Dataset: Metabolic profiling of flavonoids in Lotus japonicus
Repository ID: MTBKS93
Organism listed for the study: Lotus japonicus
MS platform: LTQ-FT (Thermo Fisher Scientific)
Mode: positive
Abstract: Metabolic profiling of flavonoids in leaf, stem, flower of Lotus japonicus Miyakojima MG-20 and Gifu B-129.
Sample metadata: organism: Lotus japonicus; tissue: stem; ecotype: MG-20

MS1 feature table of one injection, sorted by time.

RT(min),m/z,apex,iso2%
37.50,815.991,1.1e4,-
37.50,279.591,8.8e3,-
37.50,917.323,8.2e3,-
37.50,253.745,8.2e3,-
37.50,783.147,7.7e3,-
37.50,853.276,7.5e3,-
37.50,1129.306,7.4e3,-
37.50,523.160,7.4e3,-
37.51,249.206,2.4e4,-
37.51,308.001,1.8e4,-
37.51,559.170,1.4e4,-
37.51,1137.300,1.4e4,55
37.51,359.131,1.4e4,-
37.51,1179.533,1.3e4,-
37.51,777.203,1.2e4,-
37.51,341.138,9.8e3,-
37.51,926.289,7.7e3,-
37.53,1116.330,3.2e4,22
37.53,400.580,7.5e3,41
37.54,735.204,7.4e3,-
37.54,548.165,7.4e3,-
37.56,1128.373,2.7e4,-
37.56,354.176,2.4e4,-
37.56,827.334,1.9e4,-
37.58,729.210,2.4e4,-
37.58,249.206,2.0e4,-
37.58,731.207,1.5e4,65
37.58,333.649,1.3e4,-
37.58,442.086,8.9e3,-
37.59,665.281,2.1e4,89
37.59,788.297,1.1e4,-
37.59,333.651,8.8e3,-
37.61,271.188,2.5e4,-
37.61,440.089,1.7e4,-
37.61,683.292,1.5e4,-
37.67,249.206,1.9e4,-
37.67,726.260,1.7e4,-
37.67,327.107,7.6e3,-
37.71,616.354,9.2e3,-
37.73,635.197,1.4e4,-
37.73,670.234,1.3e4,-
37.73,950.349,1.1e4,-
37.73,763.242,9.1e3,-
37.74,308.001,1.6e4,-
37.74,830.271,1.0e4,-
37.74,599.327,8.9e3,-
37.74,675.189,7.5e3,-
37.76,758.287,2.4e4,-
37.76,594.182,2.0e4,-
37.76,609.218,1.4e4,-
37.76,327.107,1.3e4,-
37.76,603.165,7.6e3,-
37.77,865.264,2.5e4,-
37.77,280.424,1.8e4,-
37.77,895.194,7.9e3,-
37.77,210.319,7.9e3,-
37.79,280.429,2.0e4,-
37.79,280.427,1.9e4,-
37.79,903.189,1.8e4,43
37.79,431.629,1.8e4,-
37.79,860.249,9.8e3,-
37.79,885.240,9.8e3,-
37.79,431.625,8.5e3,-
37.79,949.194,8.4e3,49
37.81,599.137,8.8e3,-
37.81,433.106,7.5e3,-
37.82,681.166,1.9e4,-
37.82,460.628,1.6e4,-
37.84,249.206,2.1e4,-
37.87,686.265,1.7e4,-
37.87,669.239,8.2e3,-
37.89,639.192,1.1e4,-
37.90,308.000,1.8e4,-
37.90,1269.610,9.1e3,-
37.94,605.186,1.0e4,-
37.97,1122.540,1.0e4,-
37.99,309.998,1.9e4,-
38.01,729.210,2.2e4,58
38.01,689.279,1.7e4,-
38.01,333.649,1.0e4,-
38.01,304.641,8.7e3,-
38.01,405.208,7.7e3,-
38.02,656.254,8.5e3,-
38.04,249.206,2.3e4,-
38.06,235.180,2.5e4,-
38.06,1027.270,1.0e4,-
38.12,308.000,1.8e4,-
38.12,740.152,1.3e4,-
38.12,659.179,9.0e3,-
38.14,309.603,8.3e3,-
38.15,1132.323,7.4e3,-
38.17,327.120,1.2e4,-
38.17,540.947,1.1e4,-
38.17,309.601,1.1e4,-
38.17,1290.443,8.7e3,-
38.17,633.238,8.5e3,-
38.19,1121.536,2.6e4,24
38.19,589.191,1.6e4,-
38.20,1029.322,1.1e4,-
38.22,249.206,1.9e4,-
